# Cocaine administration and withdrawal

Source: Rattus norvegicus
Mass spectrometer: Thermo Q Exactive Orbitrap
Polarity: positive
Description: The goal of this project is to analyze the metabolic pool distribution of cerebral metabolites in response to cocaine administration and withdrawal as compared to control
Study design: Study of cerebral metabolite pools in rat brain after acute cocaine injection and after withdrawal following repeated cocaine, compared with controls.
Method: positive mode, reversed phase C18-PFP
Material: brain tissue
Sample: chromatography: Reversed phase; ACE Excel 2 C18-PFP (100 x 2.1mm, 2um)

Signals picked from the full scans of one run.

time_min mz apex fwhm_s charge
5.24 91.1 3.9e4 5 -
5.24 421.2 3.5e4 2 -
5.24 389.2 3.4e4 13 -
5.24 465.3 3.2e4 6 -
5.24 406.3 3.2e4 3 -
5.25 646.4 5.2e4 4 -
5.25 445.3 5.2e4 3 -
5.25 640.8 3.3e4 5 -
5.25 476.2 3.1e4 6 -
5.25 299.2 1.0e5 2 -
5.25 219.3 5.6e4 2 -
5.25 655.3 4.6e4 4 -
5.25 645.9 4.1e4 2 -
5.25 616.8 3.9e4 2 -
5.26 301.3 1.2e5 3 -
5.26 149.1 5.9e4 3 -
5.26 655.8 3.8e4 2 -
5.26 606.5 3.4e4 7 -
5.27 538.3 5.0e4 2 -
5.27 338.1 4.9e4 2 -
5.27 537.8 4.4e4 5 -
5.27 643.6 3.4e4 6 -
5.27 499.3 3.2e4 3 -
5.27 399.2 5.5e4 2 -
5.27 514.4 3.9e4 4 -
5.27 653.4 3.3e4 7 -
5.28 512.3 3.6e4 6 -
5.29 648.5 3.9e4 3 -
5.29 340.2 1.4e5 2 1
5.29 105.0 1.0e5 2 -
5.29 345.3 7.1e4 2 -
5.29 360.2 3.8e4 5 -
5.29 691.4 3.2e4 11 1
5.29 552.3 3.1e4 4 -
5.30 101.2 1.3e5 9 -
5.30 310.2 5.0e4 3 -
5.30 308.2 4.9e4 4 -
5.30 264.1 4.8e4 5 -
5.30 621.7 4.3e4 3 -
5.30 374.1 4.3e4 7 -
5.30 619.5 3.9e4 3 -
5.30 357.2 3.8e4 13 -
5.30 786.3 3.7e4 3 -
5.30 402.2 3.4e4 5 -
5.30 390.2 3.2e4 13 -
5.30 352.2 3.1e4 4 -
5.31 689.4 5.7e4 5 1
5.31 371.3 5.6e4 3 -
5.31 602.5 3.7e4 4 1
5.31 388.2 3.2e4 5 -
5.32 295.2 6.7e4 5 -
5.32 273.1 5.9e4 7 -
5.32 207.2 4.7e4 4 -
5.32 403.2 3.4e4 3 -
5.32 631.5 3.0e4 10 -
5.32 257.0 1.1e5 4 -
5.32 718.3 7.1e4 2 1
5.32 419.1 3.5e4 3 -
5.33 607.7 3.4e4 4 -
5.34 550.8 1.3e5 2 1
5.34 316.0 1.0e5 2 -
5.34 662.3 8.2e4 2 -
5.34 260.1 5.4e4 3 -
5.34 881.6 4.3e4 4 -
5.34 303.2 3.9e4 2 -
5.34 401.3 3.8e4 5 -
5.34 607.4 3.6e4 4 -
5.34 693.4 3.0e4 7 -
5.34 309.3 5.7e4 2 -
5.34 287.2 4.4e4 6 -
5.34 297.2 3.6e4 5 -
5.34 581.7 3.3e4 3 -
5.34 476.4 3.2e4 2 -
5.34 576.0 3.2e4 9 -
5.35 444.3 7.4e4 2 -
5.35 400.3 6.8e4 2 -
5.35 312.2 5.9e4 2 -
5.35 405.4 5.3e4 2 -
5.35 356.2 5.2e4 2 -
5.35 488.3 5.1e4 2 -
5.35 532.3 4.1e4 3 -
5.35 576.6 4.0e4 5 -
5.35 620.6 3.9e4 8 -
5.35 511.3 3.2e4 5 -
5.35 528.3 3.2e4 12 -
5.35 389.7 3.1e4 2 -
5.36 564.3 9.5e4 2 1
5.36 637.5 5.0e4 2 -
5.36 522.2 1.1e5 2 -
5.36 501.3 1.1e5 2 1
5.36 289.1 8.2e4 6 -
5.36 497.3 7.9e4 2 -
5.36 535.2 7.3e4 2 -
5.36 245.2 7.3e4 2 -
5.36 214.4 4.0e4 2 -
5.36 558.2 3.3e4 9 -
5.37 236.4 9.7e4 2 -
5.37 533.2 9.5e4 2 -
5.37 244.1 5.3e4 2 -
5.37 464.2 5.1e4 2 -
